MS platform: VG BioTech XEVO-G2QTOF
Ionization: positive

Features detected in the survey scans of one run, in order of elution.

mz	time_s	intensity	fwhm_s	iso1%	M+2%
284.910	619	1.8e2	1	-	-
109.523	619	1.6e2	1	-	-
158.112	619	1.3e2	2	-	-
151.038	619	1.2e2	2	-	-
321.219	619	1.1e2	4	-	-
158.960	619	1.5e2	1	-	-
381.077	619	1.5e2	1	-	-
176.094	619	1.6e2	2	-	-
143.959	619	1.1e2	3	-	-
158.115	619	1.1e2	5	-	-
147.929	619	1.3e2	2	-	-
267.267	620	1.4e2	2	-	-
251.141	620	1.3e2	5	-	-
195.994	620	1.6e2	1	-	-
279.236	620	1.3e2	2	-	-
268.085	620	1.2e2	3	-	-
90.498	620	1.5e2	1	-	-
251.135	620	1.1e2	2	-	-
182.960	620	3.0e2	3	-	-
160.096	620	1.4e2	1	-	-
156.993	621	1.9e2	2	-	-
186.982	621	3.0e2	3	-	-
142.118	621	2.1e2	2	-	-
132.532	621	1.5e2	4	-	-
149.932	621	1.4e2	5	-	-
101.068	621	1.4e2	3	-	-
142.992	621	1.3e2	3	-	-
182.985	622	1.6e2	8	-	-
223.988	622	3.6e2	4	-	-
151.035	622	1.4e2	3	-	-
140.996	622	1.5e2	4	-	-
163.035	624	1.8e2	4	-	-
158.119	624	1.6e2	4	-	-
147.932	624	1.2e2	3	-	-
251.140	624	1.3e2	1	-	-
171.148	625	1.4e2	2	-	-
224.987	625	1.3e2	1	-	-
141.981	625	2.9e2	4	-	-
284.911	625	2.3e2	3	-	-
176.092	625	1.4e2	3	-	-
113.100	625	1.1e2	4	-	-
160.095	625	1.4e2	4	-	-
381.082	625	1.3e2	1	-	-
158.960	625	1.1e2	6	-	-
147.929	626	1.7e2	1	-	-
286.903	626	1.5e2	1	-	-
89.508	626	1.2e2	5	-	-
165.980	626	1.2e2	2	-	-
190.959	626	2.1e2	1	-	-
130.049	626	2.6e2	2	-	-
140.993	626	1.5e2	1	-	-
91.501	626	1.3e2	2	-	-
101.071	626	1.2e2	7	-	-
281.247	627	2.6e2	3	-	-
91.498	627	1.1e2	3	-	-
114.016	627	1.5e2	2	-	-
178.989	627	1.4e2	3	-	-
173.131	628	3.0e2	4	-	-
156.993	628	2.3e2	1	-	-
301.225	628	1.2e2	2	-	-
85.076	628	1.1e2	2	-	-
267.267	628	2.3e2	2	-	-
141.987	628	2.1e2	2	-	-
188.957	628	1.9e2	2	-	-
284.914	628	1.8e2	3	-	-
171.149	628	1.6e2	2	-	-
182.985	628	1.3e2	4	-	-
174.955	628	1.2e2	1	-	-
439.190	629	1.3e2	3	-	-
186.979	629	3.5e2	4	-	-
190.952	629	1.5e2	1	-	-
301.218	629	2.0e2	1	-	-
182.966	629	1.2e2	3	-	-
284.918	629	1.5e2	3	-	-
156.990	630	1.9e2	2	-	-
141.981	630	1.3e2	2	-	-
149.928	630	2.2e2	1	-	-
171.143	630	1.2e2	2	-	-
131.533	630	2.2e2	5	-	-
284.910	630	2.0e2	2	-	-
163.042	630	1.8e2	7	-	-
255.209	630	1.5e2	2	-	-
91.505	630	2.8e2	2	-	-
190.956	630	1.8e2	3	-	-
195.994	630	1.6e2	7	-	-
284.270	630	1.5e2	4	-	-
140.996	631	1.9e2	6	-	-
143.959	631	1.2e2	2	-	-
148.060	631	1.8e2	4	-	-
182.958	631	2.5e2	1	-	-
163.039	631	2.2e2	1	-	-
114.014	631	1.2e2	3	-	-
142.987	631	1.1e2	3	-	-
140.992	632	1.9e2	1	-	-
89.508	632	1.4e2	1	-	-
186.988	632	1.4e2	2	-	-
141.984	632	2.7e2	3	-	-
190.958	632	1.7e2	2	-	-
89.504	632	1.6e2	3	-	-
182.956	632	1.4e2	4	-	-
149.930	632	1.3e2	2	-	-
153.124	632	1.1e2	2	-	-
188.957	633	1.3e2	3	-	-
223.982	635	2.3e2	3	-	-
109.524	635	1.2e2	3	-	-
109.521	635	1.2e2	4	-	-
182.986	635	1.7e2	1	-	-
186.981	635	3.0e2	2	-	-
182.964	635	2.2e2	4	-	-
195.996	636	1.5e2	2	-	-
223.991	636	3.5e2	4	-	-
149.931	636	2.2e2	3	-	-
284.259	636	1.4e2	1	-	-
110.521	636	1.3e2	1	-	-
163.036	637	1.4e2	3	-	-
154.990	637	1.3e2	2	-	-
174.957	637	1.3e2	10	-	-
182.985	638	2.4e2	2	-	-
267.270	638	3.3e2	1	-	-
160.984	638	1.3e2	1	-	-
178.988	638	1.5e2	3	-	-
90.508	638	3.7e2	2	-	-
147.930	638	1.9e2	2	-	-
182.986	639	2.9e2	1	-	-
89.506	639	1.7e2	6	-	-
153.957	639	1.4e2	2	-	-
223.981	639	1.7e2	2	-	-
148.060	639	1.1e2	1	-	-
195.992	639	1.8e2	4	-	-
130.047	639	1.5e2	4	-	-
149.929	640	1.6e2	2	-	-
255.234	640	1.2e2	2	-	-
267.276	640	1.8e2	2	-	-
110.521	640	1.2e2	2	-	-
190.957	641	1.9e2	3	-	-
114.015	641	1.6e2	7	-	-
284.913	641	2.8e2	3	-	-
182.981	641	1.6e2	3	-	-
284.263	641	1.8e2	2	-	-
109.522	641	1.6e2	6	-	-
282.909	641	1.3e2	1	-	-
158.962	641	1.2e2	2	-	-
85.076	641	1.2e2	4	-	-
286.911	642	1.5e2	5	-	-
132.530	642	1.2e2	4	-	-
282.915	642	1.1e2	1	-	-
182.963	642	2.7e2	1	-	-
297.241	642	1.2e2	4	-	-
165.983	643	1.7e2	4	-	-
284.902	643	1.6e2	4	-	-
141.957	643	1.3e2	6	-	-
149.931	643	1.3e2	4	-	-
182.985	643	2.0e2	3	-	-
131.533	645	2.2e2	5	-	-
112.516	645	3.0e2	6	-	-
91.501	645	2.3e2	3	-	-
128.108	645	2.2e2	1	-	-
354.409	645	1.4e2	5	-	-
225.170	646	1.6e2	3	-	-
140.989	646	1.2e2	2	-	-
141.982	646	2.8e2	3	-	-
282.906	646	2.0e2	1	-	-
284.909	646	2.0e2	2	-	-
140.996	646	2.9e2	1	-	-
186.975	646	1.5e2	1	-	-
158.958	646	1.1e2	2	-	-
91.504	647	3.1e2	4	-	-
147.927	647	1.4e2	7	-	-
241.876	647	1.1e2	1	-	-
110.522	647	1.5e2	3	-	-
607.254	647	3.8e2	3	-	-
225.167	647	3.2e2	1	-	-
149.931	647	1.3e2	1	-	-
249.258	647	1.3e2	1	-	-
190.959	648	1.3e2	2	-	-
182.964	648	1.2e2	3	-	-
225.175	648	1.3e2	1	-	-
113.017	648	2.6e2	2	-	-
165.984	649	1.3e2	4	-	-
142.118	649	1.2e2	2	-	-
608.265	649	1.5e2	3	-	-
158.115	649	1.4e2	3	-	-
279.231	649	1.3e2	3	-	-
255.238	649	2.7e2	2	-	-
227.205	649	1.2e2	3	-	-
281.254	650	3.2e2	3	-	-
337.275	650	2.2e2	5	-	-
299.259	650	1.3e2	2	-	-
223.992	651	3.4e2	4	-	-
547.355	651	1.9e2	2	-	-
526.443	651	1.7e2	8	-	-
591.380	652	2.3e2	4	-	-
614.487	652	2.0e2	5	-	-
284.912	652	1.7e2	4	-	-
153.126	652	3.2e2	5	-	-
227.199	652	2.3e2	14	-	-
679.436	652	1.9e2	7	-	-
90.504	652	1.6e2	24	-	-
123.119	652	1.4e2	5	-	-
746.566	652	1.2e2	4	-	-
263.236	653	2.7e2	4	-	-
509.409	653	2.7e2	6	-	-
459.300	653	2.6e2	6	-	-
570.458	653	2.3e2	14	-	-
213.218	653	1.1e2	6	-	-
482.402	654	3.0e2	5	-	-
299.254	654	1.5e2	5	-	-
265.252	655	2.9e2	18	-	-
465.380	655	2.3e2	8	-	-
394.357	655	2.0e2	5	-	-
518.364	655	1.6e2	5	-	-
202.124	655	1.5e2	6	-	-
466.414	655	1.4e2	6	-	-
97.102	655	1.4e2	5	-	-
438.369	655	1.2e2	7	-	-
443.334	655	1.2e2	4	-	-
635.415	656	2.8e2	14	-	-
371.254	656	2.5e2	7	-	-
391.278	656	1.7e2	18	-	-
157.120	656	1.5e2	6	-	-
282.274	656	1.4e2	6	-	-
127.112	656	1.2e2	15	-	-
352.322	656	3.5e2	7	-	-
154.987	656	3.4e2	7	-	-
547.366	656	2.8e2	9	-	-
210.625	656	2.3e2	6	-	-
373.255	656	2.2e2	5	-	-
89.005	656	1.4e2	5	-	-
124.086	657	2.5e2	10	-	-
355.068	657	2.3e2	3	-	-
269.247	657	2.2e2	7	-	-
235.183	657	2.1e2	6	-	-
109.102	657	2.0e2	9	-	-
90.006	657	1.6e2	11	-	-
213.188	657	1.5e2	6	-	-
723.464	657	1.5e2	7	-	-
466.374	657	1.5e2	4	-	-
438.386	658	3.0e2	3	-	-
482.405	658	2.8e2	3	-	-
181.119	658	2.3e2	5	-	-
211.131	658	1.7e2	8	-	-
151.094	658	1.6e2	7	-	-
135.115	658	1.2e2	14	-	-
549.171	659	3.5e2	7	-	-
153.136	659	3.1e2	6	-	-
421.354	659	2.7e2	8	-	-
335.201	659	2.3e2	19	-	-
187.124	659	2.3e2	11	-	-
411.218	659	2.2e2	11	-	-
591.379	659	2.0e2	11	-	-
268.088	659	1.6e2	9	-	-
321.216	659	1.6e2	10	-	-
391.288	659	1.4e2	9	-	-
136.059	659	1.4e2	6	-	-
113.962	659	1.3e2	11	-	-
89.008	659	1.3e2	12	-	-
460.320	659	1.1e2	8	-	-
223.990	660	3.4e2	9	-	-
377.333	660	3.1e2	4	-	-
394.348	660	1.6e2	6	-	-
199.204	660	1.1e2	6	-	-
509.179	660	1.1e2	10	-	-
268.081	660	2.6e2	7	-	-
182.963	660	2.0e2	8	-	-
282.282	660	1.9e2	7	-	-
124.112	660	1.2e2	22	-	-
591.392	660	1.2e2	15	-	-
151.099	660	1.2e2	6	-	-
356.346	662	3.6e2	6	-	-
353.207	662	2.3e2	10	-	-
98.512	662	2.3e2	19	-	-
251.187	662	1.6e2	10	-	-
363.158	662	1.4e2	6	-	-
111.518	662	1.3e2	9	-	-
212.129	662	1.2e2	9	-	-
927.251	662	1.1e2	7	-	-
109.022	663	3.6e2	22	-	-
184.988	663	3.3e2	16	-	-
181.991	663	3.1e2	15	-	-
187.129	663	2.9e2	7	-	-
202.182	663	2.2e2	15	-	-
293.207	663	2.1e2	7	-	-
104.106	663	1.9e2	8	-	-
611.312	663	1.7e2	9	-	-
459.328	664	1.4e2	11	-	-
211.164	664	1.2e2	13	-	-
565.147	665	2.4e2	10	-	-
354.409	665	2.4e2	6	-	-
183.984	665	2.3e2	9	-	-
136.022	665	2.3e2	16	-	-
104.103	665	1.9e2	11	-	-
112.090	665	1.8e2	13	-	-
102.092	665	1.4e2	10	-	-
139.987	665	1.2e2	4	-	-
172.953	666	2.1e2	11	-	-
102.072	666	1.8e2	5	-	-
351.197	666	1.3e2	5	-	-
112.084	666	1.3e2	7	-	-
284.293	667	2.0e2	5	-	-
169.087	667	1.4e2	7	-	-
200.167	668	2.6e2	13	-	-
289.141	668	2.0e2	15	-	-
251.180	669	1.9e2	11	-	-
202.178	671	3.0e2	10	-	-
136.018	671	1.6e2	9	-	-
189.961	671	1.4e2	7	-	-
381.171	671	1.1e2	10	-	-
589.242	671	1.1e2	10	-	-
236.141	672	3.1e2	7	-	-
138.995	672	2.7e2	19	-	-
235.176	672	2.6e2	11	-	-
170.983	672	1.7e2	10	-	-
186.978	672	1.6e2	6	-	-
179.068	672	1.2e2	15	-	-
254.156	672	3.1e2	18	-	-
170.095	672	2.3e2	15	-	-
158.151	672	1.4e2	8	-	-
517.340	672	1.2e2	4	-	-
287.884	672	1.1e2	10	-	-
441.215	673	2.0e2	11	-	-
473.319	673	2.0e2	5	-	-
142.096	673	1.7e2	8	-	-
235.131	673	1.5e2	6	-	-
200.998	673	1.5e2	7	-	-
159.118	673	1.5e2	9	-	-
195.122	674	1.5e2	10	-	-
171.140	674	1.4e2	8	-	-
181.988	675	3.1e2	14	-	-
282.914	675	2.4e2	7	-	-
109.023	675	2.1e2	9	-	-
154.988	675	2.0e2	10	-	-
566.150	675	1.8e2	5	-	-
212.129	675	1.7e2	17	-	-
295.231	675	1.1e2	8	-	-
138.998	676	1.8e2	9	-	-
143.128	676	1.6e2	10	-	-
289.132	676	1.4e2	6	-	-
114.090	677	1.2e2	11	-	-
363.156	679	1.5e2	10	-	-
143.122	679	1.2e2	11	-	-
130.159	679	3.1e2	36	-	-
295.225	679	2.0e2	13	-	-
210.151	679	1.7e2	12	-	-
139.989	679	1.3e2	10	-	-
226.184	680	3.8e2	10	-	-
112.086	680	2.3e2	9	-	-
289.146	680	1.5e2	8	-	-
212.163	680	1.4e2	10	-	-
183.984	681	3.8e2	8	-	-
349.176	681	3.4e2	6	-	-
104.109	681	3.4e2	6	-	-
367.187	681	3.1e2	7	-	-
236.963	681	1.8e2	8	-	-
251.183	681	1.5e2	23	-	-
151.094	681	1.2e2	12	-	-
567.171	681	1.2e2	11	-	-
236.144	682	1.8e2	10	-	-
233.074	682	1.7e2	8	-	-
245.114	683	3.7e2	7	-	-
235.176	683	2.4e2	10	-	-
282.906	686	1.5e2	9	-	-
633.121	686	1.4e2	10	-	-
565.155	687	2.0e2	18	-	-
236.139	688	2.8e2	12	-	-
187.125	688	2.0e2	11	-	-
182.189	688	1.7e2	20	-	-
502.347	688	1.6e2	4	-	-
353.204	688	1.3e2	14	-	-
987.664	688	1.3e2	8	-	-
102.089	688	1.1e2	13	-	-
167.033	689	2.9e2	7	-	-
354.410	689	2.6e2	18	-	-
523.854	689	2.1e2	9	-	-
920.692	689	1.7e2	5	-	-
154.989	689	1.7e2	11	-	-
501.852	689	1.4e2	8	-	-
335.193	690	2.3e2	12	-	-
899.582	690	2.1e2	6	41	-
136.023	690	1.9e2	21	-	-
479.827	690	1.6e2	7	-	-
876.644	690	1.5e2	6	52	-
832.656	690	1.2e2	5	-	-
491.200	690	1.1e2	4	-	-
335.198	691	3.5e2	16	-	-
722.483	691	3.1e2	9	-	-
534.827	691	2.4e2	5	-	-
409.270	691	2.4e2	5	-	-
109.020	691	2.1e2	4	-	-
207.161	691	1.8e2	13	-	-
811.530	691	1.6e2	6	-	-
233.083	691	1.5e2	9	-	-
275.122	691	1.2e2	15	-	-
513.314	691	1.2e2	9	-	-
351.203	691	1.1e2	7	-	-
832.634	692	2.9e2	6	-	-
556.336	692	2.3e2	6	-	-
100.076	692	1.9e2	10	-	-
943.614	694	1.8e2	11	-	-
102.077	694	1.1e2	7	-	-
677.444	695	3.5e2	8	45	-
